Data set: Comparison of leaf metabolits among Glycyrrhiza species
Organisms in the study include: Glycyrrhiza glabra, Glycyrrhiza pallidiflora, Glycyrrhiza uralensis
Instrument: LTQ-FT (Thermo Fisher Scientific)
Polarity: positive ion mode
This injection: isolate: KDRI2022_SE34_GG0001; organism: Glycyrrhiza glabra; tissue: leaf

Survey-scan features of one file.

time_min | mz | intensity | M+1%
38.25 | 735.237 | 1.1e5 | 35
38.25 | 752.277 | 8.6e4 | 31
38.25 | 642.291 | 6.4e4 | -
38.25 | 1037.328 | 5.0e4 | 53
38.25 | 1032.372 | 4.9e4 | -
38.25 | 357.134 | 3.8e4 | -
38.25 | 362.196 | 3.7e4 | -
38.25 | 329.175 | 2.7e4 | -
38.28 | 655.333 | 7.8e4 | 38
38.28 | 757.233 | 7.7e4 | -
38.28 | 327.159 | 6.6e4 | 19
38.28 | 647.247 | 6.5e4 | -
38.28 | 673.344 | 5.0e4 | 39
38.28 | 345.170 | 4.8e4 | -
38.28 | 513.210 | 4.6e4 | -
38.28 | 713.324 | 4.5e4 | 31
38.28 | 631.269 | 4.4e4 | -
38.28 | 708.347 | 3.3e4 | 53
38.28 | 708.368 | 3.3e4 | -
38.28 | 821.234 | 3.1e4 | -
38.28 | 367.615 | 2.8e4 | -
38.30 | 508.255 | 1.4e5 | 32
38.30 | 838.278 | 5.7e4 | 39
38.30 | 309.998 | 5.5e4 | -
38.30 | 561.291 | 4.6e4 | -
38.30 | 713.302 | 4.3e4 | 28
38.30 | 583.273 | 4.2e4 | -
38.30 | 929.513 | 3.0e4 | 53
38.30 | 493.280 | 2.6e4 | -
38.33 | 745.363 | 8.8e4 | 44
38.33 | 740.408 | 7.3e4 | 42
38.33 | 843.234 | 4.0e4 | -
38.33 | 698.275 | 3.5e4 | -
38.33 | 1087.571 | 2.6e4 | 59
38.36 | 700.257 | 5.2e4 | 57
38.36 | 573.197 | 4.9e4 | -
38.36 | 373.128 | 4.5e4 | -
38.36 | 797.431 | 3.5e4 | 42
38.39 | 513.306 | 8.1e4 | -
38.39 | 380.032 | 6.9e4 | -
38.39 | 657.349 | 5.4e4 | 45
38.39 | 486.734 | 5.3e4 | -
38.39 | 715.317 | 5.0e4 | 39
38.39 | 710.363 | 5.0e4 | -
38.39 | 486.751 | 4.6e4 | -
38.39 | 675.329 | 4.6e4 | -
38.39 | 715.341 | 3.9e4 | -
38.39 | 379.039 | 3.6e4 | -
38.39 | 710.385 | 3.5e4 | -
38.39 | 351.214 | 3.4e4 | -
38.39 | 665.390 | 3.4e4 | -
38.39 | 346.259 | 3.3e4 | -
38.39 | 1118.724 | 3.2e4 | -
38.39 | 526.741 | 3.1e4 | -
38.44 | 995.484 | 1.1e5 | 53
38.44 | 716.286 | 5.4e4 | 51
38.44 | 547.312 | 2.8e4 | -
38.49 | 371.103 | 1.1e5 | 20
38.49 | 563.140 | 1.0e5 | -
38.49 | 741.219 | 8.9e4 | 47
38.49 | 371.109 | 7.1e4 | -
38.49 | 503.191 | 6.7e4 | -
38.49 | 353.102 | 5.4e4 | -
38.49 | 529.301 | 5.0e4 | -
38.49 | 569.272 | 4.8e4 | -
38.49 | 564.317 | 3.3e4 | -
38.49 | 585.122 | 3.0e4 | -
38.51 | 702.274 | 1.2e5 | 27
38.51 | 702.294 | 1.0e5 | -
38.51 | 351.153 | 3.2e4 | -
38.51 | 266.565 | 3.2e4 | -
38.53 | 555.111 | 1.2e5 | -
38.53 | 550.156 | 9.7e4 | -
38.53 | 329.175 | 7.3e4 | -
38.53 | 1192.527 | 3.2e4 | -
38.53 | 1040.377 | 3.0e4 | -
38.56 | 513.210 | 1.2e5 | 24
38.56 | 491.228 | 1.1e5 | 31
38.56 | 508.237 | 6.4e4 | -
38.56 | 533.139 | 4.4e4 | 29
38.56 | 998.476 | 4.0e4 | -
38.58 | 235.181 | 1.4e5 | 13
38.58 | 379.039 | 3.7e4 | -
38.61 | 1078.539 | 1.2e5 | 58
38.61 | 811.420 | 4.8e4 | -
38.61 | 855.400 | 3.6e4 | -
38.61 | 505.205 | 3.6e4 | -
38.61 | 695.326 | 2.7e4 | -
38.61 | 850.445 | 2.5e4 | 37
38.64 | 959.524 | 1.1e5 | 43
38.64 | 957.508 | 9.2e4 | 51
38.64 | 810.401 | 3.4e4 | -
38.68 | 569.272 | 6.3e4 | -
38.68 | 547.312 | 2.6e4 | -
38.72 | 529.301 | 1.1e5 | 35
38.72 | 910.317 | 8.4e4 | 51
38.72 | 863.405 | 8.0e4 | 38
38.72 | 308.001 | 7.0e4 | -
38.72 | 910.351 | 6.9e4 | 59
38.72 | 915.272 | 4.6e4 | 40
38.72 | 420.699 | 4.3e4 | -
38.72 | 756.402 | 3.8e4 | -
38.72 | 564.317 | 3.6e4 | -
38.72 | 761.358 | 2.7e4 | -
38.72 | 511.291 | 2.6e4 | -
38.76 | 893.292 | 5.7e4 | 40
38.76 | 893.326 | 5.2e4 | 40
38.76 | 327.159 | 4.9e4 | -
38.76 | 645.291 | 4.5e4 | 45
38.76 | 915.307 | 4.1e4 | -
38.80 | 1087.570 | 9.3e4 | 52
38.80 | 673.344 | 7.7e4 | 53
38.80 | 729.332 | 7.7e4 | 31
38.80 | 724.377 | 7.2e4 | 37
38.80 | 744.281 | 3.3e4 | -
38.80 | 691.342 | 3.2e4 | -
38.80 | 824.371 | 2.9e4 | -
38.83 | 275.092 | 9.4e4 | 18
38.83 | 713.336 | 8.6e4 | 23
38.83 | 726.356 | 8.4e4 | 29
38.83 | 380.032 | 6.7e4 | -
38.83 | 351.144 | 6.4e4 | -
38.83 | 731.311 | 6.0e4 | 33
38.83 | 708.381 | 5.7e4 | 40
38.83 | 691.323 | 3.6e4 | 19
38.83 | 671.329 | 2.6e4 | -
38.85 | 502.265 | 8.2e4 | -
38.85 | 351.153 | 6.9e4 | 26
38.85 | 507.221 | 5.6e4 | -
38.85 | 1278.527 | 5.1e4 | 67
38.85 | 813.426 | 3.8e4 | -
38.85 | 808.471 | 3.5e4 | 48
38.88 | 235.181 | 1.3e5 | -
38.88 | 599.210 | 1.3e5 | 40
38.88 | 361.165 | 8.9e4 | 26
38.88 | 594.231 | 8.1e4 | 23
38.88 | 351.144 | 7.3e4 | -
38.88 | 1094.534 | 5.8e4 | 56
38.88 | 378.191 | 5.2e4 | -
38.88 | 415.212 | 4.6e4 | -
38.88 | 577.206 | 4.2e4 | 33
38.88 | 437.194 | 4.2e4 | -
38.88 | 939.497 | 3.4e4 | -
38.88 | 897.520 | 3.2e4 | -
38.88 | 599.186 | 2.7e4 | -
38.90 | 1123.596 | 2.7e4 | 78
38.93 | 381.206 | 5.6e4 | -
38.93 | 589.183 | 3.9e4 | -
38.93 | 589.203 | 2.8e4 | -
38.96 | 606.219 | 1.3e5 | 33
38.96 | 611.174 | 7.5e4 | 48
38.96 | 571.181 | 4.3e4 | -
38.96 | 469.354 | 2.6e4 | 34
38.99 | 381.206 | 1.3e5 | 28
38.99 | 380.032 | 6.1e4 | 19
38.99 | 309.998 | 5.4e4 | -
38.99 | 587.176 | 3.8e4 | -
38.99 | 373.119 | 3.0e4 | -
38.99 | 421.199 | 2.9e4 | -
39.03 | 413.710 | 4.5e4 | -
39.03 | 315.086 | 3.8e4 | -
39.03 | 849.377 | 3.7e4 | -
39.03 | 432.238 | 3.6e4 | -
39.03 | 413.718 | 3.1e4 | -
39.03 | 413.723 | 3.1e4 | -
39.03 | 515.155 | 2.9e4 | -
39.08 | 399.217 | 4.8e4 | -
39.08 | 371.112 | 3.1e4 | -
39.08 | 729.368 | 2.8e4 | -
39.12 | 308.001 | 6.3e4 | -
39.12 | 665.390 | 2.8e4 | -
39.16 | 943.432 | 1.1e5 | 51
39.16 | 943.469 | 9.6e4 | -
39.16 | 965.474 | 7.5e4 | 53
39.16 | 395.147 | 6.3e4 | -
39.16 | 580.310 | 5.7e4 | 29
39.16 | 585.265 | 5.4e4 | 31
39.16 | 580.325 | 3.5e4 | 47
39.16 | 824.271 | 2.6e4 | -
39.19 | 563.307 | 7.7e4 | 24
39.19 | 974.535 | 4.0e4 | 48
39.19 | 730.266 | 3.7e4 | 34
39.19 | 730.288 | 3.0e4 | -
39.19 | 585.300 | 2.8e4 | -
39.23 | 761.358 | 3.0e4 | -
39.26 | 273.077 | 1.4e5 | 20
39.26 | 810.417 | 1.2e5 | -
39.29 | 235.181 | 7.8e4 | -
39.33 | 744.317 | 1.0e5 | 38
39.33 | 273.071 | 9.6e4 | 14
39.33 | 273.074 | 7.4e4 | -
39.33 | 313.137 | 5.9e4 | 15
39.33 | 313.141 | 4.4e4 | -
39.33 | 896.357 | 4.2e4 | 55
39.36 | 813.465 | 3.8e4 | 30
39.36 | 910.372 | 3.2e4 | -
39.36 | 744.304 | 2.6e4 | -
39.38 | 915.327 | 2.6e4 | -
39.40 | 589.192 | 9.3e4 | 16
39.40 | 957.508 | 7.3e4 | 60
